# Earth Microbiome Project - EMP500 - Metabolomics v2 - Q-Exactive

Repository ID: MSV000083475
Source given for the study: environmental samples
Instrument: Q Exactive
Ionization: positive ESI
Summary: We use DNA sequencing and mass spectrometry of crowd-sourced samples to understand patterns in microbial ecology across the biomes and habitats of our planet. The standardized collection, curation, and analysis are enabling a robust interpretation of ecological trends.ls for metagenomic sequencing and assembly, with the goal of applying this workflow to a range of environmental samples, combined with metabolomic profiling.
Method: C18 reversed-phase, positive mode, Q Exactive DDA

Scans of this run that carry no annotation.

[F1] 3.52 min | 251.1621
(133.0649,83), (139.0364,47), (145.0649,49), (147.0802,116), (159.0807,104), (161.0969,76), (175.1120,116), (189.1271,132), (201.1273,228), (251.1612,999)

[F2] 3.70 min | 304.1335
(210.0912,11), (229.2124,10), (244.2050,10), (258.1866,20), (274.1246,19), (286.1225,55), (286.1809,50), (286.2160,24), (289.1116,28), (304.1343,999)

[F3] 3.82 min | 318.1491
(80.1105,9), (224.1072,9), (272.2003,21), (300.1022,10), (300.1384,26), (300.1945,36), (303.1250,21), (318.1489,999)

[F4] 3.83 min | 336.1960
(122.0595,12), (241.1141,11), (276.1387,15), (290.1523,15), (304.1325,28), (318.1129,19), (318.1480,36), (336.1959,999)

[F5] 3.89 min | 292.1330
(121.0649,582), (206.0111,380), (231.1437,418), (248.1432,524), (250.1233,450), (262.0856,559), (276.0650,565), (276.1013,940), (276.1370,999), (279.1263,755)

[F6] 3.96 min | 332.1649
(103.0401,9), (212.9026,10), (226.8789,10), (314.1536,26), (314.2117,37), (317.1383,15), (332.1645,999)

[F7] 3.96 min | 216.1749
(157.0260,11), (216.1748,999)

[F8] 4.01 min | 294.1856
(236.1354,7), (248.1434,9), (262.0858,13), (276.0660,9), (276.1013,17), (276.1375,26), (276.1975,12), (278.1551,9), (279.1270,9), (294.1848,999)

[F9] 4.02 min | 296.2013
(121.0643,8), (135.0798,7), (236.1440,14), (250.1222,13), (250.1587,26), (264.1389,30), (278.1185,26), (278.1538,112), (281.1755,10), (296.2006,999)

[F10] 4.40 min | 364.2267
(56.8912,12), (63.9206,11), (134.8606,14), (189.2341,13), (318.1499,39), (318.1851,16), (346.1423,36), (346.1805,43), (346.2165,30), (364.2271,999)

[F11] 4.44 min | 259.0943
(157.0647,16), (159.0806,19), (171.0803,35), (173.0961,15), (199.1113,32), (213.1275,189), (218.1518,28), (241.1230,14), (241.1594,12), (259.0940,999)

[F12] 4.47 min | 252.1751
(91.8712,5), (175.0961,6), (210.0918,10), (222.1283,10), (224.1062,7), (234.0919,6), (234.1570,6), (235.0541,11), (237.1511,11), (252.1745,999)

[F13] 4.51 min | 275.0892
(173.0964,18), (211.1118,19), (215.1091,16), (215.1430,40), (229.1212,20), (229.1589,65), (257.1166,44), (257.1548,24), (262.3256,18), (275.0886,999)

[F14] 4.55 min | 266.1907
(107.0490,24), (121.0642,12), (160.0745,13), (220.1691,26), (238.1226,22), (248.1070,37), (248.1428,20), (248.1655,14), (251.1667,22), (266.1900,999)

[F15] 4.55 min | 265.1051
(95.0858,43), (107.0492,46), (121.0650,69), (177.0367,43), (191.0520,55), (219.1751,44), (224.1043,89), (247.1118,46), (250.0984,70), (265.1016,999)

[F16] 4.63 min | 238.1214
(83.0111,16), (143.8280,13), (146.0598,57), (160.0755,119), (178.1227,30), (238.1226,999)

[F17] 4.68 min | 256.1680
(109.1011,6), (174.0546,6), (214.0863,5), (215.1468,13), (241.1100,15), (256.1678,999)

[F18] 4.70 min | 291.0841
(133.0650,18), (145.0651,17), (159.0813,14), (199.1114,12), (215.1428,13), (229.1596,19), (241.1593,26), (245.1530,14), (276.1160,16), (291.0842,999)

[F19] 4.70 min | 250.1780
(53.9266,11), (149.0070,17), (193.8274,14), (200.1507,24), (202.0311,15), (208.1117,16), (235.1347,23), (250.1784,999)

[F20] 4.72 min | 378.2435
(109.0149,14), (234.1540,18), (332.1646,39), (360.1206,31), (360.1584,53), (360.1978,36), (360.2349,30), (378.2434,999)

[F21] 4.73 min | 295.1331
(107.0491,192), (121.0649,459), (133.0650,205), (145.0648,60), (159.0804,107), (249.1283,89), (262.0990,181), (267.1388,142), (277.1224,460), (295.1302,999)

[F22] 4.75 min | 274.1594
(143.1498,5), (159.0807,7), (171.0807,10), (172.0836,20), (228.1423,17), (256.1344,15), (256.1711,11), (258.1280,24), (259.1359,31), (274.1587,999)

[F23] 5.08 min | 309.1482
(107.0493,149), (121.0648,290), (135.0806,174), (147.0799,156), (263.1080,121), (263.1434,245), (276.1155,128), (281.1528,123), (291.1378,380), (309.1451,999)

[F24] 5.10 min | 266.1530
(51.0022,6), (58.9575,7), (91.9355,8), (238.1270,9), (248.1141,12), (248.1440,13), (266.1531,999)

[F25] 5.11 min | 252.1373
(119.8773,20), (160.0758,26), (168.1586,17), (174.0911,30), (209.8310,18), (230.8598,17), (230.8829,16), (237.1152,21), (252.1383,999)

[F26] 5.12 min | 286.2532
(154.9970,6), (216.1029,8), (230.1172,8), (240.1427,8), (244.1346,9), (253.0943,6), (268.1358,54), (268.1715,16), (271.1587,9), (286.2523,999)

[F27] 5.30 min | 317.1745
(95.0856,56), (205.0860,164), (219.1010,61), (225.0903,53), (235.0963,50), (243.1014,338), (257.1171,63), (281.1546,192), (299.1638,590), (317.1773,999)

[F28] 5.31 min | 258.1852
(69.0703,8), (75.9477,8), (81.8989,8), (119.0855,10), (185.1323,10), (188.0695,9), (216.1414,12), (240.1421,15), (241.0989,12), (258.1852,999)

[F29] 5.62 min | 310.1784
(100.0671,11), (209.0484,12), (264.1469,17), (292.1371,26), (292.1704,24), (310.1796,999)

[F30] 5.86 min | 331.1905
(201.0908,167), (205.0857,447), (219.1017,795), (233.1175,174), (257.1174,723), (285.2213,170), (295.1691,116), (313.1800,705), (313.2168,203), (331.1877,999)

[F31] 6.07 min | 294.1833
(59.9874,17), (64.0671,22), (72.0908,19), (147.1180,24), (252.1954,48), (253.1202,52), (253.1422,255), (276.1453,36), (294.1846,999)

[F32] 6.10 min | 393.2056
(95.0860,55), (105.0699,52), (135.0809,66), (187.1115,55), (235.0852,52), (239.1063,59), (265.2870,51), (347.2005,58), (375.1956,139), (393.2003,999)

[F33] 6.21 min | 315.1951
(81.0701,149), (95.0854,97), (109.1012,111), (135.1167,130), (213.1276,109), (231.1009,107), (255.1754,122), (269.1902,294), (297.1857,393), (315.1933,999)

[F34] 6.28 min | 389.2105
(81.0699,70), (95.0854,64), (109.1013,54), (121.0651,55), (325.2525,51), (329.1908,54), (343.2068,85), (371.1611,64), (371.2047,85), (389.2137,999)

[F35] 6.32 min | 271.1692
(95.0856,117), (169.1011,136), (183.1169,326), (201.1272,348), (211.1119,174), (211.1479,177), (215.1071,266), (215.1429,117), (225.1636,443), (253.1586,999)

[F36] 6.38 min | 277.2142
(69.0699,58), (81.0698,52), (95.0851,71), (107.0847,58), (121.1005,58), (123.1162,52), (149.1317,51), (163.1472,60), (259.2054,59), (277.2122,999)

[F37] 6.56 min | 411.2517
(59.0498,35), (81.0700,45), (83.0858,47), (175.1476,54), (187.1480,43), (255.1354,56), (256.1436,67), (365.2486,58), (393.2421,57), (411.2514,999)

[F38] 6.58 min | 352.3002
(173.1339,22), (192.1968,18), (334.1857,30), (334.2225,28), (352.3001,999)

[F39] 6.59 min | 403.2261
(95.0854,47), (109.1014,50), (157.1014,46), (183.1176,47), (343.2042,50), (357.1839,54), (357.2235,65), (385.1770,43), (385.2203,77), (403.2290,999)

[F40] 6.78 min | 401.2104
(107.0857,48), (121.0648,101), (166.8220,46), (171.1171,47), (173.1331,47), (315.0232,44), (355.2070,57), (383.2010,96), (383.2928,50), (401.2097,999)

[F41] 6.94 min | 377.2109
(81.0702,82), (95.0856,101), (109.1012,64), (265.1229,92), (279.0207,71), (331.2084,93), (335.1998,145), (353.9359,78), (359.2009,84), (377.2087,999)

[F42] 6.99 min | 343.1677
(95.0854,23), (109.1014,27), (149.1326,24), (173.1320,21), (297.2218,25), (297.2577,22), (315.2681,42), (325.2173,30), (325.2529,27), (343.1671,999)

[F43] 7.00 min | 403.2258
(102.8546,51), (123.1169,69), (135.0814,82), (145.1010,64), (157.1015,55), (403.2256,999)

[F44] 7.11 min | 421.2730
(81.0701,83), (95.0855,104), (133.1011,92), (145.1009,92), (159.1170,165), (187.1480,105), (375.2697,486), (403.2197,87), (403.2639,196), (421.2768,999)

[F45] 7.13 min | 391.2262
(95.0858,125), (123.1172,69), (149.0231,115), (173.1316,90), (181.1016,62), (219.1200,62), (303.1360,87), (345.2217,126), (373.2164,134), (391.2249,999)

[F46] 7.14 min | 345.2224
(81.0701,50), (89.0444,42), (95.0856,60), (103.9778,40), (109.1009,55), (123.1172,89), (177.1643,46), (285.1643,46), (317.2825,66), (345.2244,999)

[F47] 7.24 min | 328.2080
(68.8943,29), (328.2073,999)

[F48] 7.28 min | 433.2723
(54.9660,43), (70.0215,45), (71.8928,41), (82.9360,51), (88.0336,41), (129.1243,49), (387.2665,75), (391.2272,151), (415.2614,104), (433.2762,999)

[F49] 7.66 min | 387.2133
(54.8911,20), (62.9911,21), (67.0738,26), (95.0855,43), (118.1535,27), (147.1161,26), (262.0971,27), (289.9498,26), (369.2797,112), (387.2149,999)

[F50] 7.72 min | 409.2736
(95.0852,86), (119.0851,70), (133.1018,81), (141.1277,71), (149.1326,104), (218.2586,69), (363.2265,87), (363.2681,167), (391.2614,159), (409.2677,999)

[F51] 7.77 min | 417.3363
(69.0701,233), (83.0858,322), (95.0856,484), (109.1012,331), (127.0748,242), (151.1481,875), (179.1428,558), (197.1534,275), (207.1379,999), (417.3326,543)

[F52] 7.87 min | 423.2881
(51.0227,51), (55.0140,50), (64.0691,68), (121.1030,67), (173.1320,101), (241.2446,67), (331.7115,65), (377.2852,89), (405.2759,125), (423.2855,999)

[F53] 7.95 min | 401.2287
(50.9783,44), (64.9615,43), (317.2195,58), (355.2968,84), (383.2941,138), (401.2318,999)

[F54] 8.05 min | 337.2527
(64.9777,125), (69.0702,85), (84.0962,70), (95.0855,79), (109.1012,69), (267.1745,75), (337.2521,999)

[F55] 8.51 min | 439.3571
(81.0699,61), (95.0855,159), (107.0853,67), (109.1006,100), (121.1007,69), (123.1168,68), (163.1488,62), (211.1477,58), (219.1743,71), (439.3620,999)

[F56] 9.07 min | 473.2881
(57.0705,105), (243.0987,74), (249.0673,343), (261.1098,125), (305.1299,561), (361.1926,999), (417.2554,318), (473.2862,697)

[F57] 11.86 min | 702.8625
(90.9767,483), (158.9642,588), (226.9516,999), (362.9272,149)

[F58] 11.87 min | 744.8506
(64.9778,519), (90.9765,45), (158.9646,46), (200.9522,999), (226.9514,77), (336.9275,278), (404.9164,41)

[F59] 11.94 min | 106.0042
(60.9869,68), (64.9276,186), (78.9972,160), (97.0077,999), (99.0033,125)

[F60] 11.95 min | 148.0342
(56.9653,392), (97.0079,105), (105.0699,60), (120.9650,225), (123.9644,174), (124.0149,999), (124.9679,106), (125.0186,793), (142.0256,154), (143.0292,111)

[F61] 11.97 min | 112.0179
(70.9421,984), (88.0043,61), (88.9524,691), (89.0020,999), (98.0073,475), (106.9629,195)

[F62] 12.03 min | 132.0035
(62.9294,411), (72.9374,819), (88.0043,376), (90.9033,324), (90.9477,590), (97.0091,213), (99.0033,497), (113.9637,528), (121.9661,330), (122.0192,999)

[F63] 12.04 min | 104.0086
(60.9869,55), (62.9295,286), (78.9972,146), (97.0076,999), (99.0032,92)

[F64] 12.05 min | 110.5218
(77.9989,188), (87.0041,999), (88.0042,158), (90.9477,47), (96.0093,61), (97.0095,55)

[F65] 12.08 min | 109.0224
(67.9352,999), (77.0013,49), (85.9455,59), (86.0065,331)
